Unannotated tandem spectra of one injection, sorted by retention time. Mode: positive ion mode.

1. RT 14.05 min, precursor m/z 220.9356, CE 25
mass_to_charge: [90.9775, 95.0862, 118.9428, 119.0858, 161.0965, 161.1333, 175.1121, 175.1485, 203.1069, 203.1435, 206.1634]
intensity: [100, 2, 2, 3, 2, 3, 2, 3, 2, 2, 4]

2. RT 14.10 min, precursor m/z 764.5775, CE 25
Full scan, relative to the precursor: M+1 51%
mass_to_charge: [102.1286, 245.9153, 259.1980, 327.8598]
intensity: [100, 2, 2, 2]

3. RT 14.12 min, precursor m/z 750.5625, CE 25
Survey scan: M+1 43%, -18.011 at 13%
mass_to_charge: [84.0084, 88.1130, 203.8700, 229.0821, 362.9410, 750.5562]
intensity: [3, 100, 3, 7, 3, 5]

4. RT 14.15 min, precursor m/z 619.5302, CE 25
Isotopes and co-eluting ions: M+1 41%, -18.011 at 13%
mass_to_charge: [90.7998, 138.9453, 142.4559, 143.7083, 571.9463, 619.5313]
intensity: [3, 3, 3, 3, 3, 100]

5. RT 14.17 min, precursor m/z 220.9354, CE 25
mass_to_charge: [81.0709, 90.9775, 95.0867, 118.9433, 133.1024, 136.9537, 162.8946, 175.1129, 203.1076, 203.1803, 206.1630]
intensity: [2, 100, 3, 2, 3, 3, 2, 3, 2, 4, 3]

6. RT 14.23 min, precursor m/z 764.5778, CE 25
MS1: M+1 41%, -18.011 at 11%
mass_to_charge: [96.1029, 102.1286, 110.9176, 330.9051, 522.0029, 649.6251]
intensity: [3, 100, 3, 3, 3, 3]

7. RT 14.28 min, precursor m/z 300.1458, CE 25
mass_to_charge: [81.0707, 82.0632, 83.0864, 91.0606, 106.0660, 133.0871, 205.0880, 228.8346, 228.8566, 264.2406, 300.1458]
intensity: [1, 1, 1, 1, 1, 2, 1, 2, 1, 1, 100]

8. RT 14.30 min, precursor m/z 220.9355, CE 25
mass_to_charge: [90.9776, 123.0823, 161.1337, 175.0013, 175.1131, 203.1807, 206.1637]
intensity: [100, 2, 2, 2, 2, 3, 4]

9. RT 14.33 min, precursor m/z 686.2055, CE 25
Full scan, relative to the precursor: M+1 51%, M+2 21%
mass_to_charge: [91.0584, 130.8865, 167.0556, 225.0444, 226.0429, 227.1616, 227.1857, 239.0955, 241.0930, 299.0623, 341.9193, 355.0694, 356.0717, 357.0683, 359.0287, 360.0291, 361.0294, 369.3806, 429.0915, 430.0902, 431.0893, 625.8670]
intensity: [18, 10, 26, 16, 12, 15, 21, 32, 14, 16, 9, 33, 14, 34, 65, 40, 100, 12, 36, 29, 62, 11]

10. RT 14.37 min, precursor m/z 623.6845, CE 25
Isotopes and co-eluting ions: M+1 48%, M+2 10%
mass_to_charge: [88.1130, 135.1013, 226.8801, 235.8480, 249.1554, 284.2927, 536.5786]
intensity: [100, 1, 5, 2, 1, 2, 49]

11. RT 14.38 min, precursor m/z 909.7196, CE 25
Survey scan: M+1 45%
mass_to_charge: [101.0775, 259.8591, 333.2045, 627.4645, 653.4765, 909.7172]
intensity: [4, 2, 13, 5, 6, 100]

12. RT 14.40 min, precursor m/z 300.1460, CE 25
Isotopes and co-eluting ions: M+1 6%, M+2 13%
mass_to_charge: [81.0709, 89.0607, 108.8876, 133.0863, 226.9460, 283.1870, 300.1455]
intensity: [2, 2, 1, 2, 4, 1, 100]

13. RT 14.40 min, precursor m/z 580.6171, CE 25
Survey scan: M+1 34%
mass_to_charge: [83.0865, 85.1019, 90.9775, 95.0863, 110.9236, 144.8763, 228.1662, 284.2965, 288.9233, 536.4833, 536.5787, 536.6505]
intensity: [1, 1, 1, 1, 2, 1, 3, 2, 2, 3, 100, 2]

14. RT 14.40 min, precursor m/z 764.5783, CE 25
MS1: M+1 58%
mass_to_charge: [88.1807, 102.1286, 123.0557, 130.2439, 248.1793, 301.5512]
intensity: [3, 100, 3, 3, 3, 5]

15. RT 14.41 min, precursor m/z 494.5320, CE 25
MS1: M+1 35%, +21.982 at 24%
mass_to_charge: [90.9772, 141.8966, 236.2751, 270.2788, 314.2798, 477.0373, 494.5309]
intensity: [1, 1, 1, 1, 1, 1, 100]

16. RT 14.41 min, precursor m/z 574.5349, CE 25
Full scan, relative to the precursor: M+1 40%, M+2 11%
mass_to_charge: [169.8880, 210.2005, 224.1790, 228.8484, 434.2720, 450.4999, 461.4639, 545.5803, 574.5342]
intensity: [54, 69, 61, 63, 64, 63, 62, 64, 100]

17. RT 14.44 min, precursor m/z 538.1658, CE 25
mass_to_charge: [167.0563, 284.2961, 285.2987, 299.0628, 300.0642, 301.0603, 417.0405]
intensity: [34, 100, 92, 85, 55, 95, 42]

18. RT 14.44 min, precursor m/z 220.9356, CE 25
mass_to_charge: [90.9775, 95.0862, 119.0865, 175.1125, 186.7868, 203.1430, 203.1810, 206.1636]
intensity: [100, 2, 3, 2, 2, 3, 2, 2]

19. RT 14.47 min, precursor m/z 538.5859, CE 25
mass_to_charge: [76.0630, 91.0580, 149.0460, 167.0563, 168.0574, 169.0537, 239.0931, 297.1117, 299.0624, 300.0635, 301.0609, 346.9766, 383.2862, 415.0414, 416.0434, 417.0351, 454.5499, 459.2156, 505.1094, 538.5859]
intensity: [2, 2, 3, 9, 2, 4, 2, 2, 18, 9, 22, 5, 2, 2, 2, 9, 2, 2, 3, 100]

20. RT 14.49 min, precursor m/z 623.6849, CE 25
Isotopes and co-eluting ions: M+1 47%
mass_to_charge: [88.1130, 229.8541, 284.8036, 536.5794]
intensity: [100, 7, 6, 14]

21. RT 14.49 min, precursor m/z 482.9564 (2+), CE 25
mass_to_charge: [89.0604, 91.7489, 133.0867, 140.1440, 177.1131, 206.4333, 206.4536, 226.7074, 278.8967, 283.1765, 288.9225, 301.5461, 413.3877, 426.3951, 482.9555, 501.1661, 783.7218, 825.7671, 825.9081, 826.7565, 851.7625, 877.8211]
intensity: [4, 3, 6, 33, 2, 2, 1, 4, 3, 9, 2, 3, 3, 4, 38, 1, 2, 100, 1, 2, 1, 1]

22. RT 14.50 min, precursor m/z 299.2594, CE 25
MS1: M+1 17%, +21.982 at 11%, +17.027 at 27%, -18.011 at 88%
mass_to_charge: [80.9488, 81.0706, 83.0863, 95.0865, 97.1021, 109.1021, 111.1175, 121.1018, 123.1175, 133.1019, 135.1179, 137.1332, 147.1175, 149.1335, 151.1120, 155.1439, 164.9210, 175.1489, 245.2272, 257.1756, 263.2374, 299.2588]
intensity: [31, 68, 93, 100, 98, 72, 43, 28, 46, 29, 24, 28, 33, 31, 27, 41, 44, 26, 82, 30, 64, 51]

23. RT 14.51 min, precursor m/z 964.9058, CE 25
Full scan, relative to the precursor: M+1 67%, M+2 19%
mass_to_charge: [102.1284, 140.1438, 320.3273, 339.0393, 479.4195, 825.7667, 851.7816, 872.1946, 964.9044]
intensity: [3, 21, 3, 2, 3, 33, 4, 3, 100]

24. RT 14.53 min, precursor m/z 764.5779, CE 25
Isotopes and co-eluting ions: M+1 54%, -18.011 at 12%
mass_to_charge: [98.2453, 102.1286, 105.1563, 110.9087, 114.7209, 194.5074, 211.5340, 276.4845, 301.5204, 301.5564, 416.9851]
intensity: [2, 100, 2, 3, 2, 2, 2, 2, 2, 6, 2]

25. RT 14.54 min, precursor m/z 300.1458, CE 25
mass_to_charge: [75.0340, 75.0383, 89.0606, 95.0861, 133.0861, 246.2272, 300.1455]
intensity: [2, 1, 2, 1, 2, 1, 100]

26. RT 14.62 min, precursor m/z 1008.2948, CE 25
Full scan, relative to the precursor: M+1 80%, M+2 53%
mass_to_charge: [109.1150, 110.9167, 417.2426, 605.9049]
intensity: [66, 100, 78, 78]

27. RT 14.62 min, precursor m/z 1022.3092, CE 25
mass_to_charge: [110.9147, 229.7760, 357.7006, 597.2881, 743.5602]
intensity: [78, 100, 70, 66, 78]

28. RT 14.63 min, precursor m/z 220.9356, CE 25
mass_to_charge: [90.9776, 95.0499, 110.9309, 119.0864, 133.1020, 144.8805, 147.1172, 161.0967, 161.1333, 175.1115, 203.0716, 203.1082, 203.1428, 206.1637]
intensity: [100, 2, 2, 3, 2, 2, 3, 2, 3, 2, 2, 2, 2, 3]

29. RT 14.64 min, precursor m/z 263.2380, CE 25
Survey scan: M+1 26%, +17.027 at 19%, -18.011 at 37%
mass_to_charge: [80.9486, 81.0707, 83.0864, 95.0864, 97.1020, 107.0860, 109.1024, 119.0863, 121.1018, 123.1175, 133.1017, 135.1174, 137.1324, 144.8855, 147.1177, 149.1326, 161.1331, 164.9211, 175.1487, 189.1646, 245.2276, 263.2372]
intensity: [17, 20, 6, 22, 9, 9, 18, 6, 13, 13, 14, 11, 6, 6, 11, 8, 11, 7, 8, 8, 56, 100]

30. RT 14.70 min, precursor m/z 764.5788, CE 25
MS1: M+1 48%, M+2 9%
mass_to_charge: [93.0888, 102.1286, 143.9736, 239.7866, 632.9579]
intensity: [2, 100, 2, 2, 3]

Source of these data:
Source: Mus musculus
Acquired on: Thermo Q Exactive Plus Orbitrap
Treatment: normal diet
Time: 16 weeks
Method: positive mode, reversed phase C18
Genotype: wild type
Material: liver
Run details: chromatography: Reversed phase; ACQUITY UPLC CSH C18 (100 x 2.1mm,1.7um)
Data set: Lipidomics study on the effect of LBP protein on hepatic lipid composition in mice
